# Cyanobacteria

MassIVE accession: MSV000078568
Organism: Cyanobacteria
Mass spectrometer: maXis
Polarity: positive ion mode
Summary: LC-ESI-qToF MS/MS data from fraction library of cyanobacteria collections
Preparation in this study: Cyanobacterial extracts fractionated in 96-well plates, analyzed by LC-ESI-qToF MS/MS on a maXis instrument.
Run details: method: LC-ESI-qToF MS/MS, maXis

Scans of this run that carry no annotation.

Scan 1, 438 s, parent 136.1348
- 121.0885 100
- 102.0942 46
- 122.1009 45
- 107.0733 43
- 117.0617 37
- 120.0668 35
- 96.1010 34
- 121.1135 34
- 126.9658 30
- 122.0855 28

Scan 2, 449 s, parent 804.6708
- 366.1829 100
- 439.3528 96
- 156.1015 55
- 493.2829 48
- 281.1313 48
- 243.1696 44
- 477.3122 30
- 440.3570 25
- 116.0695 22
- 367.1846 21
- 312.2518 20
- 182.0625 18
- 128.1053 18
- 213.1604 18
- 524.4039 17
- 100.1112 14
- 182.1162 14
- 459.2986 13

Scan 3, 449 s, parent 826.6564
- 515.2655 100
- 630.3284 95
- 631.3316 31
- 516.2674 26
- 366.1836 18
- 334.1537 12
- 406.1787 11
- 517.2697 9
- 493.2834 9
- 632.3307 7
- 281.1302 7
- 533.2754 7
- 388.1655 5
- 459.2493 5
- 711.4620 4
- 389.1579 4
- 367.1830 4
- 213.1579 4

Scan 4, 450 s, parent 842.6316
- 647.3270 100
- 646.3052 83
- 531.2397 68
- 842.6384 56
- 838.5487 52
- 444.8105 51
- 396.1381 50
- 500.8876 50
- 298.2260 49
- 430.9332 49
- 549.2697 49
- 757.9240 47
- 281.1188 43
- 338.1400 43
- 741.1944 43
- 763.7473 43
- 823.3945 42
- 243.9401 40

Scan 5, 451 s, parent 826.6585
- 515.2652 100
- 630.3276 90
- 516.2703 28
- 631.3319 22
- 632.3284 12
- 406.1763 11
- 517.2669 9
- 388.1671 8
- 334.1580 8
- 493.2815 6
- 366.1847 6
- 459.2337 5
- 533.2790 5
- 281.1300 4
- 367.1878 4
- 213.1596 3
- 495.2854 3
- 182.1188 3

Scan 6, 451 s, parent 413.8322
- 138.0506 100
- 350.2053 93
- 388.1719 73
- 182.0548 68
- 253.1343 62
- 339.1429 58
- 366.1765 58
- 123.1269 55
- 172.1235 55
- 251.0771 49
- 411.7335 46
- 292.8620 45
- 367.1851 41
- 359.1174 40
- 370.2698 39
- 226.1310 38
- 243.1667 38
- 275.1132 38

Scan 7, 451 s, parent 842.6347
- 531.2384 100
- 646.2998 93
- 647.3013 52
- 533.2418 37
- 473.3239 35
- 648.3067 35
- 444.7345 31
- 478.3676 31
- 332.6553 30
- 459.7943 26
- 647.3567 26
- 233.0715 26
- 586.8820 26
- 373.8507 25
- 366.1929 24
- 404.1499 24
- 220.0770 24
- 423.1572 24

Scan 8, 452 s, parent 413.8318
- 138.0544 100
- 388.1770 60
- 366.1778 58
- 350.2195 49
- 182.0629 49
- 101.1188 39
- 316.1705 37
- 109.1124 36
- 123.1149 33
- 392.2631 33
- 404.7538 33
- 235.1386 33
- 370.7675 33
- 371.7107 32
- 412.1857 32
- 315.6694 31
- 381.3322 31
- 356.2384 29

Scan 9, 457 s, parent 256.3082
- 187.0334 100
- 175.9899 98
- 189.0881 94
- 254.1296 87
- 239.1426 83
- 113.0610 77
- 72.0226 75
- 254.2519 74
- 129.9846 72
- 195.9180 72
- 213.2175 72
- 145.1199 70
- 200.9661 70
- 152.1128 68

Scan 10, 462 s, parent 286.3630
- 284.2885 100
- 284.3334 93
- 135.1153 88
- 131.1059 81
- 172.0936 70
- 240.2262 69
- 220.9335 66
- 227.0580 66
- 268.2984 66
- 101.0042 64
- 144.1142 64
- 217.1189 63
- 139.0431 60
- 159.9633 58
- 230.2503 58
- 270.0024 58
- 264.9810 57
- 172.0362 54

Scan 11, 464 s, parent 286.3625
- 284.2927 100
- 268.2999 66
- 233.1274 50
- 262.0704 46
- 158.1178 44
- 220.9329 43
- 226.1652 42
- 191.1778 41
- 267.2595 40
- 245.9747 37
- 170.1985 35
- 211.1209 34
- 267.9788 34
- 284.1102 34

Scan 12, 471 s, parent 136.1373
- 121.0861 100
- 120.0801 33
- 122.0892 32
- 93.0038 25
- 119.9602 24
- 126.8919 21
- 106.0639 19
- 107.0695 18
- 93.0671 17

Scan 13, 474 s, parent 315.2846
- 313.2078 100
- 243.1823 75
- 255.0309 57
- 132.0813 53
- 248.1401 53
- 191.0067 52
- 165.0150 47
- 313.2655 46
- 315.2879 46
- 173.0418 45
- 263.1599 45
- 105.0673 44
- 232.1160 43
- 206.1138 42
- 232.9717 42
- 217.0857 41
- 246.1268 41
- 228.1587 40

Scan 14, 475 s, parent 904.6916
- 708.3386 100
- 593.2755 89
- 412.1674 29
- 709.3409 28
- 594.2811 26
- 710.3392 23
- 537.2444 19
- 359.1383 17
- 611.2822 15
- 702.8604 14
- 595.2789 12
- 484.1810 12
- 226.9490 11
- 904.6873 11
- 294.9467 10
- 466.1790 10
- 571.2954 8
- 182.1156 8

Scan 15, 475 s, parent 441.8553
- 439.3517 100
- 100.1110 71
- 182.0631 70
- 243.1717 63
- 397.3132 35
- 116.0682 33
- 331.1468 32
- 183.0639 32
- 320.6909 28
- 360.1854 26
- 385.7435 26
- 398.2076 26
- 359.1280 24
- 360.2368 24
- 439.2427 24
- 440.2713 23
- 332.6519 23
- 355.1692 23

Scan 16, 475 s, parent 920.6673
- 226.9566 100
- 789.9792 90
- 725.3105 82
- 726.3027 82
- 917.5642 73
- 555.7789 63
- 724.3943 60
- 385.1888 59
- 453.9502 58
- 444.1997 56
- 523.2863 56
- 677.9847 56
- 645.3773 55
- 647.8210 55
- 609.2678 54
- 843.9354 53
- 373.1432 52
- 678.9686 48

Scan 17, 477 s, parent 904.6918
- 708.3379 100
- 593.2753 82
- 594.2783 35
- 709.3427 32
- 710.3382 12
- 484.1884 11
- 537.2457 11
- 412.1641 11
- 595.2789 10
- 611.2826 9
- 359.1383 8
- 466.1738 8
- 444.1935 7
- 571.2954 6
- 394.1536 6
- 904.6934 6
- 331.1455 5
- 213.1646 5

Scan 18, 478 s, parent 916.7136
- 724.3037 100
- 503.2292 95
- 226.9534 81
- 618.2966 63
- 732.2972 51
- 265.9563 50
- 677.9869 47
- 790.0011 46
- 450.8527 41
- 566.9526 40
- 158.9630 38
- 356.2541 38
- 508.9753 38
- 534.2635 38
- 904.5792 38
- 474.9444 37
- 607.9345 37
- 182.1177 36

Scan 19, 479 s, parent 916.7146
- 724.3133 100
- 503.2324 94
- 504.2308 73
- 299.1929 45
- 618.2924 43
- 217.0848 40
- 644.3655 40
- 691.2975 39
- 243.9421 35
- 343.1017 35
- 226.9500 33
- 242.0117 33
- 848.7645 33
- 668.7528 32
- 240.2381 31
- 880.6047 31
- 348.6673 30
- 627.0945 29

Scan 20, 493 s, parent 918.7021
- 722.3402 100
- 454.9523 82
- 869.7802 81
- 431.9544 77
- 745.2726 77
- 789.9922 67
- 798.2427 64
- 788.0104 63
- 270.9740 62
- 398.9156 58
- 770.0057 58
- 740.7329 55
- 805.4815 53
- 327.9948 52
- 467.2274 52
- 657.9809 52
- 790.9890 52
- 226.9498 49

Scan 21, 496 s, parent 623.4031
- 551.2642 100
- 503.2463 62
- 531.2323 62
- 477.2261 57
- 516.2444 57
- 504.2558 50
- 605.2662 48
- 459.2054 47
- 475.2122 46
- 195.0562 45
- 237.1659 45
- 552.2725 44
- 582.9667 44
- 561.2697 43
- 487.2328 42
- 577.2445 42
- 606.2966 42
- 251.1544 41

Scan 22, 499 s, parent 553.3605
- 551.3550 100
- 419.1837 38
- 254.2995 37
- 202.9769 32
- 553.3604 32
- 400.9182 28
- 510.8683 25
- 551.8477 25
- 288.1571 21
- 487.3454 21
- 491.2053 21
- 332.9552 21
- 430.3192 21
- 533.5292 21
- 510.1265 20
- 551.4455 20
- 112.0484 19
- 367.9170 19

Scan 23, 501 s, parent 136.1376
- 121.0871 100
- 107.0686 29
- 122.0853 17

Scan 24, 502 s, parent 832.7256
- 562.3677 100
- 563.3638 62
- 689.4645 45
- 271.2008 45
- 477.3114 38
- 690.4658 22
- 356.2546 16
- 564.3691 13
- 253.1357 13
- 478.3163 13
- 109.0996 12
- 691.4729 10
- 281.1322 10
- 179.1774 8
- 197.1878 8
- 479.3138 8
- 156.1003 8
- 459.3074 8

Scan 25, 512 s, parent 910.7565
- 640.3751 100
- 641.3791 56
- 767.4763 45
- 768.4800 32
- 555.3260 29
- 226.9512 21
- 264.1234 17
- 179.1769 15
- 527.3303 14
- 537.3059 14
- 596.3968 14
- 271.2000 13
- 769.4705 13
- 356.2526 13
- 642.3805 13
- 556.3173 12
- 571.2842 12
- 197.1975 11

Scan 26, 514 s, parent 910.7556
- 640.3751 100
- 641.3794 67
- 555.3224 49
- 767.4748 41
- 642.3786 21
- 271.1964 20
- 182.1194 17
- 768.4844 16
- 331.1459 16
- 356.2521 12
- 537.3128 12
- 444.1980 10
- 359.1374 10
- 596.3909 9
- 527.3375 9
- 141.1411 9
- 357.2515 9
- 211.1604 8

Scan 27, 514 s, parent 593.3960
- 533.2555 100
- 461.2348 60
- 534.2561 41
- 461.2739 37
- 505.2181 34
- 305.1680 30
- 158.9703 29
- 213.0324 27
- 226.9517 27
- 194.0962 27
- 487.6916 27
- 310.3131 25
- 413.1372 24
- 478.2725 23
- 474.2515 23
- 489.2660 23
- 494.4157 23
- 552.8141 23

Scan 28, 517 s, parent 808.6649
- 693.4423 100
- 226.9515 46
- 459.3022 37
- 512.3337 36
- 283.2668 31
- 695.4473 30
- 166.0877 29
- 265.9612 28
- 694.4407 28
- 188.1025 28
- 438.8757 26
- 154.0342 25
- 345.1920 25
- 546.3624 25
- 399.2498 24
- 469.9320 24
- 479.3387 24
- 776.5644 22

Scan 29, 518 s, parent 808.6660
- 693.4398 100
- 694.4368 45
- 512.3298 38
- 459.3011 27
- 695.4449 25
- 585.3480 21
- 514.3332 18
- 542.3221 17
- 729.7397 17
- 672.4747 16
- 167.0868 16
- 399.0432 15
- 696.4373 15
- 454.2986 15
- 570.8390 14
- 584.3557 14
- 534.9580 14
- 221.1380 13

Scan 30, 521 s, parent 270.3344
- 125.0940 100
- 149.1320 94
- 158.9621 92
- 160.9150 88
- 206.9938 85
- 132.9837 75
- 222.9847 75
- 245.0996 75
- 255.1566 71

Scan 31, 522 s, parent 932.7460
- 932.7587 100
- 659.3847 97
- 648.4369 95
- 681.3111 92
- 130.1082 90
- 299.8927 86
- 632.4194 78
- 641.3728 78
- 301.2030 76
- 841.7127 76
- 454.1832 75
- 928.5834 73
- 591.7289 71
- 226.9498 69
- 443.2625 68
- 719.3794 68
- 459.3060 64
- 658.4008 64

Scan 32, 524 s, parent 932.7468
- 437.1794 100
- 681.3213 79
- 158.9696 76
- 498.9767 75
- 371.2432 67
- 352.1834 63
- 371.1895 63
- 806.4254 63
- 653.3756 60
- 525.0753 58
- 576.3745 58
- 916.4961 58
- 456.8327 55
- 819.1663 55
- 304.2324 54
- 378.2394 54
- 385.2279 54
- 918.3222 52

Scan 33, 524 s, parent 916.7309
- 642.3808 100
- 801.4899 44
- 641.3813 40
- 643.3781 30
- 557.3215 28
- 769.4761 24
- 272.1989 23
- 527.3215 23
- 912.5753 21
- 556.3151 19
- 677.9884 19
- 179.1801 18
- 790.0104 18
- 768.4879 18
- 136.0830 17
- 640.3822 16
- 770.4922 16
- 771.4856 16

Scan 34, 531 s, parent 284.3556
- 265.1794 100
- 145.0161 94
- 157.0471 94
- 196.8837 94
- 229.2162 90
- 211.1400 86
- 267.1921 82
- 208.0433 73
- 229.1509 71

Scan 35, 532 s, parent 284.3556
- 116.1116 100
- 241.2429 100
- 114.0914 93
- 282.7004 87
- 199.1880 79
- 186.1917 67
- 123.0467 66
- 146.0577 61

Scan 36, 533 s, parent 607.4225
- 533.2548 100
- 535.2684 68
- 460.2223 44
- 534.2615 35
- 433.2325 30
- 435.2254 29
- 536.2683 28
- 462.2388 26
- 505.2130 26
- 551.2693 26
- 605.4127 25
- 518.2299 24
- 579.2916 24
- 133.1037 23
- 296.9124 19
- 248.9430 19
- 419.1828 19
- 269.9571 19

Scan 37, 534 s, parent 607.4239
- 533.2500 100
- 535.2672 62
- 460.2253 44
- 534.2599 29
- 462.2385 23
- 461.2332 19
- 605.4235 19
- 249.1875 17
- 441.2267 16
- 507.2579 15
- 536.2730 15
- 183.0202 14
- 490.2585 13
- 550.2588 13
- 604.3179 13
- 431.1778 13
- 445.1978 12
- 420.7845 12

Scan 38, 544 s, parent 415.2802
- 345.2425 100
- 281.6899 86
- 345.7392 77
- 172.1168 73
- 282.1907 72
- 366.1871 67
- 197.1842 60
- 116.0556 57
- 413.2790 54
- 123.1180 45
- 128.8991 45
- 182.1205 45
- 180.1854 40
- 281.1277 40
- 159.1301 38
- 351.2746 35
- 324.1843 35
- 346.2415 35

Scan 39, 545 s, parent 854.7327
- 226.9509 100
- 378.2332 93
- 362.9199 90
- 301.2707 86
- 467.5432 77
- 243.9377 73
- 527.0607 67
- 827.8143 67
- 141.0672 66
- 852.5213 64
- 167.1425 63
- 415.2706 63
- 301.2327 62
- 499.3283 62
- 508.8661 62
- 172.1128 60
- 382.8273 60
- 407.9478 60

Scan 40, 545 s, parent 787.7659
- 360.1985 100
- 430.9166 84
- 431.1645 82
- 756.5680 77
- 513.9644 75
- 282.0568 73
- 334.8424 73
- 606.4728 73
- 455.2995 71
- 447.8998 70
- 158.9619 68
- 325.2346 68
- 654.7843 68
- 158.1051 66
- 189.0496 66
- 627.4641 66
- 771.6161 66
- 785.5405 66

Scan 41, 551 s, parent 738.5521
- 226.9496 100
- 437.1805 79
- 519.4418 66
- 736.5219 64
- 284.9180 60
- 664.3148 59
- 217.1190 56
- 305.1617 56
- 705.5159 56
- 344.2062 54
- 442.8862 54
- 293.1378 53
- 379.2929 50
- 466.9684 50
- 285.2439 49
- 535.3109 46
- 347.1436 45
- 344.0992 44

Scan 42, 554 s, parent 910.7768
- 640.3783 100
- 767.4787 37
- 641.3785 35
- 555.3255 20
- 768.4838 11
- 527.3253 9
- 226.9529 9
- 556.3282 9
- 537.3201 9
- 642.3806 9
- 182.0622 7
- 557.3257 6
- 271.2043 6
- 144.1018 6
- 378.2494 5
- 156.1017 5
- 528.3271 5
- 213.1599 5

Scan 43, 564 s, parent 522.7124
- 456.2738 100
- 458.6868 98
- 270.3260 92
- 520.3235 81
- 271.1478 77
- 489.3145 77
- 503.2899 75
- 288.9228 74
- 484.3535 74
- 521.1771 72
- 455.3180 70
- 520.8183 70
- 184.8894 51
- 505.4178 51

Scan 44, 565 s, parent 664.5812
- 311.2933 100
- 495.2656 91
- 141.0630 83
- 290.9353 77
- 555.2865 73
- 662.4042 73
- 406.2550 66
- 517.4272 66
- 158.9624 64
- 283.2638 64
- 621.4597 64
- 272.0823 63
- 305.1718 63
- 320.1958 63
- 432.1622 63
- 459.8936 61
- 491.2265 61
- 226.9417 60

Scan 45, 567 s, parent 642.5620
- 640.4467 100
- 639.4017 81
- 640.4036 75
- 639.9418 70
- 640.9445 55
- 226.9507 53
- 158.9631 50
- 276.1520 43
- 225.0999 40
- 640.5765 39
- 421.2557 37
- 612.4181 36
- 639.7697 36
- 265.1764 33
- 470.3273 33
- 271.1686 32
- 172.1193 31
- 301.1452 31

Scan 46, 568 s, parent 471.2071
- 172.1150 100
- 116.0526 45
- 469.2924 43
- 173.1182 32
- 286.0333 24
- 200.9503 24
- 158.9678 23
- 128.1438 22
- 226.9479 19
- 395.1597 13
- 268.0215 12
- 118.0553 12
- 304.1465 12
- 172.0907 11
- 396.1737 11
- 430.2429 11
- 150.9927 11
- 403.0708 11

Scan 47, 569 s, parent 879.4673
- 471.1046 100
- 473.1032 66
- 472.1080 23
- 172.1149 19
- 474.1048 13
- 475.1053 7
- 268.0254 4
- 173.1176 4
- 286.0330 4
- 116.0503 3
- 128.1410 3
- 270.0180 2

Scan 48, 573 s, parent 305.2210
- 303.1498 100
- 303.2572 63
- 258.8591 61
- 173.1008 54

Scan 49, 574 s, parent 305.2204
- 303.1032 100
- 265.8629 66
- 149.0266 63
- 285.1812 63
- 258.8596 55
- 303.1472 54
- 246.1688 53
- 174.1105 52
- 219.9964 52
- 284.8722 51
- 274.1938 45

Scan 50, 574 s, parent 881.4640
- 471.1062 100
- 473.1012 72
- 472.1064 30
- 475.1003 19
- 172.1148 15
- 474.1050 12
- 226.9519 10
- 286.0335 7
- 744.8591 6
- 430.9175 5
- 436.9337 5
- 569.4018 5
- 673.8934 5
- 341.1802 5
- 775.4639 5
- 116.0567 5
- 469.3058 5
- 695.1066 5

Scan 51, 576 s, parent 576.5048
- 574.3991 100
- 573.9097 86
- 573.4362 71
- 345.7787 66
- 442.8625 65
- 565.3932 64
- 574.9121 59
- 158.9620 58
- 255.1498 58
- 371.1748 57
- 231.1212 56
- 573.8546 56
- 299.0555 54
- 444.8761 52
- 566.4031 51
- 566.9118 49
- 574.5078 49
- 298.3230 48

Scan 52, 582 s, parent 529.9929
- 521.3701 100
- 527.3983 71
- 158.9688 64
- 276.1565 62
- 399.0478 61
- 394.8971 59
- 522.3823 58
- 256.1063 57
- 403.1883 56
- 260.9467 54
- 325.2637 54
- 521.8634 54
- 262.9530 52
- 133.0931 51
- 385.3706 50
- 396.3020 50
- 395.2293 49
- 351.6964 47

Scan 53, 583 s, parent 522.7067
- 232.1288 100
- 311.2961 93
- 314.7496 76
- 519.3167 67
- 327.2118 66
- 226.9429 63
- 272.9750 62
- 483.3207 57
- 490.3230 57
- 256.9701 56
- 90.9711 55
- 362.2225 55
- 502.4564 55
- 320.8578 54
- 520.3192 54
- 386.9857 51
- 393.2186 51
- 419.2305 51

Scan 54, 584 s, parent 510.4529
- 508.5453 100
- 507.8087 44
- 306.8949 32
- 373.7202 27
- 471.0995 27
- 172.1151 20
- 508.3250 19
- 373.2141 18
- 473.0961 18
- 507.3196 16
- 442.8701 14
- 500.8568 14
- 195.0995 13
- 508.7865 13
- 256.2604 13
- 210.1134 12
- 200.0498 12
- 372.1741 12

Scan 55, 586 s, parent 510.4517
- 508.5458 100
- 471.1067 56
- 507.7971 52
- 172.1133 31
- 471.7813 30
- 254.1426 28
- 507.8683 28
- 358.2686 27
- 499.8503 27
- 166.0853 25
- 417.2372 25
- 226.9471 24
- 282.3181 24
- 429.1030 24
- 441.7581 24
- 473.1041 23
- 493.5517 23
- 500.3592 23

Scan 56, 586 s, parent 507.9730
- 499.8574 100
- 184.8911 74
- 479.2442 74
- 500.8927 67
- 441.3016 64
- 140.1420 59
- 226.9505 57
- 490.7908 56
- 320.6800 55
- 443.3003 55
- 499.3567 55
- 504.8058 54
- 489.3240 53
- 155.0721 52
- 287.2069 51
- 437.2987 51
- 465.8059 51
- 496.8973 51

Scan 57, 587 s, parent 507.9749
- 437.2387 100
- 270.9871 78
- 122.1138 73
- 286.3244 71
- 144.0772 69
- 459.2463 69
- 500.8621 68
- 499.3584 65
- 142.0589 62
- 373.7118 62
- 447.4182 62
- 499.8552 62
- 188.1003 60
- 372.1594 60
- 371.1620 58
- 470.9740 58
- 283.1716 57
- 437.3200 56

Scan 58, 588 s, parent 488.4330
- 226.9532 100
- 351.2016 78
- 166.0921 64
- 478.3438 59
- 453.7921 57
- 221.1281 55
- 485.8644 53
- 486.1276 51
- 352.8965 50
- 233.0793 48
- 247.1655 48
- 463.2551 48
- 477.8402 47
- 253.2873 46
- 486.8149 46
- 186.1284 45
- 421.2387 44
- 477.3337 44

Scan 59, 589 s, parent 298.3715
- 177.1137 100
- 164.1540 96
- 202.1241 92
- 252.8822 88
- 161.0182 84
- 184.8872 80
- 232.9821 69

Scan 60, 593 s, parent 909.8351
- 226.9493 100
- 770.8602 47
- 838.8378 44
- 362.9267 31
- 702.8798 30
- 566.8784 27
- 634.8901 26
- 522.6118 25
- 288.9272 24
- 430.9060 24
- 568.9188 24
- 830.3505 24
- 906.8654 24
- 474.1201 23
- 270.9815 23
- 283.2697 23
- 380.9213 22
- 774.8395 22

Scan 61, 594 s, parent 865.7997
- 226.9533 100
- 471.1099 48
- 133.0915 47
- 158.9648 47
- 500.8502 43
- 160.0428 42
- 863.6050 40
- 227.1219 38
- 777.3945 38
- 283.9699 37
- 696.3830 36
- 599.2258 35
- 797.8098 35
- 785.3872 35
- 335.2308 34
- 362.9306 33
- 695.3804 33
- 592.8233 32

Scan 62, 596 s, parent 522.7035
- 489.3308 100
- 270.3129 89
- 158.9624 60
- 320.8562 58
- 388.8496 58
- 455.2674 55
- 519.3839 53
- 520.5996 52
- 496.3986 51
- 395.2556 49
- 261.1317 47
- 224.9711 46
- 368.9434 45
- 520.3170 45
- 226.9512 43
- 249.9205 43
- 478.4846 43
- 482.2656 43

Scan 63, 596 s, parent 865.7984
- 226.9515 100
- 472.1078 67
- 289.2385 55
- 332.1888 54
- 563.3845 53
- 270.9783 50
- 733.8939 49
- 256.9684 48
- 668.6316 48
- 430.9161 47
- 456.8505 47
- 252.8720 46
- 286.0259 45
- 474.0943 45
- 702.6039 45
- 715.9365 45
- 320.8669 44
- 308.8909 43

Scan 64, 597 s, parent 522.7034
- 270.3169 100
- 184.8889 90
- 90.9755 58
- 283.2735 52
- 327.1997 52
- 520.3366 52
- 317.8980 49
- 488.8253 48
- 455.3510 47
- 456.8340 45
- 519.1980 45
- 279.1493 44
- 402.2371 44
- 386.8672 41
- 489.3458 41
- 519.8420 41
- 216.9415 40
- 327.1458 40

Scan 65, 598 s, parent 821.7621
- 226.9495 100
- 158.9685 53
- 362.9240 40
- 280.9908 39
- 265.9677 39
- 380.9063 39
- 320.8637 38
- 628.8280 38
- 312.1908 36
- 479.0555 36
- 552.8368 36
- 624.7829 36
- 540.8971 35
- 737.8512 35
- 111.1160 34
- 397.2167 34
- 401.9419 33
- 615.3787 33

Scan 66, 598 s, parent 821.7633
- 226.9521 100
- 227.9582 34
- 682.8036 32
- 459.3633 31
- 324.2046 31
- 463.1709 31
- 753.4932 29
- 344.9698 28
- 362.9674 28
- 686.8079 27
- 270.9915 27
- 787.5643 27
- 793.8533 26
- 713.2399 25
- 821.7669 25
- 460.9041 25
- 757.2064 25
- 362.9237 24

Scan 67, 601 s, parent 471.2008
- 172.1144 100
- 469.2904 52
- 116.0526 48
- 361.1911 41
- 128.1439 40
- 265.9615 39
- 418.2623 38
- 469.3847 38
- 417.2496 36
- 173.1139 34
- 249.0717 33
- 305.1259 33
- 469.3371 33
- 200.9507 32
- 204.2207 30
- 288.0250 27
- 287.0499 25
- 174.1163 24

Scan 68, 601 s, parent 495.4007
- 226.9540 100
- 362.9274 95
- 158.9613 84
- 455.1256 60
- 157.1039 58
- 294.9414 58
- 409.1622 56
- 480.4236 53
- 324.1580 50
- 270.3106 49
- 463.2695 49
- 283.3168 47
- 464.7825 47
- 340.9239 40
- 455.3167 39
- 493.5546 39
- 448.2201 38
- 493.3113 38

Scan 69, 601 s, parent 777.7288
- 226.9517 100
- 301.1279 75
- 673.8333 73
- 592.4219 72
- 775.6267 72
- 304.9137 69
- 183.1011 68
- 437.8712 67
- 773.4781 67
- 534.4052 64
- 223.0949 61
- 649.4159 61
- 158.9499 59
- 635.2656 59
- 506.9431 56
- 773.8766 56
- 522.6081 55
- 354.3795 53

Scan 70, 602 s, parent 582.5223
- 447.9105 100
- 442.8651 97
- 226.9476 88
- 579.9305 81
- 580.3712 81
- 512.7209 77
- 108.0809 69
- 242.9334 68
- 320.8646 68
- 197.1180 65
- 430.9221 63
- 173.1573 60
- 243.1754 60
- 550.7610 60
- 559.2173 60
- 306.8891 54
- 379.9147 53
- 440.2268 53

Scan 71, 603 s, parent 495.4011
- 226.9515 100
- 362.9316 32
- 294.9401 21
- 430.9121 20
- 492.7964 15
- 493.2647 15
- 107.9671 14
- 280.2137 13
- 463.7682 13
- 419.2697 13
- 493.3929 13
- 226.9811 12
- 492.4033 12
- 310.8382 12
- 408.4177 12
- 455.1219 12
- 475.2430 12
- 485.9824 12

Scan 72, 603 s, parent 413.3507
- 410.4666 100
- 411.2414 84
- 123.0858 81
- 411.4682 63
- 283.2596 55
- 410.0439 55
- 302.1495 54
- 411.3125 52
- 348.9874 49
- 359.2466 49
- 209.0400 48
- 372.1683 48
- 347.8954 47
- 165.1272 46
- 245.0592 46
- 301.1381 45
- 119.0857 42
- 287.0295 42

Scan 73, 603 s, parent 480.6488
- 413.2692 100
- 311.1997 77
- 441.2941 77
- 442.2936 64
- 346.2014 59
- 353.9225 59
- 122.0725 58
- 242.2824 58
- 373.2093 58
- 311.0172 57
- 370.3013 57
- 414.2796 57
- 332.9652 53
- 461.8185 51
- 396.3283 49

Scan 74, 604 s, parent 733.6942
- 226.9491 100
- 297.0912 64
- 203.0678 50
- 362.8535 47
- 243.9422 46
- 259.0715 46
- 347.7841 46
- 609.1890 44
- 595.8604 43
- 688.2006 42
- 338.2836 40
- 379.9200 40
- 425.1449 40
- 430.8915 40
- 731.9814 40
- 465.2328 38
- 273.0457 37
- 294.9344 37
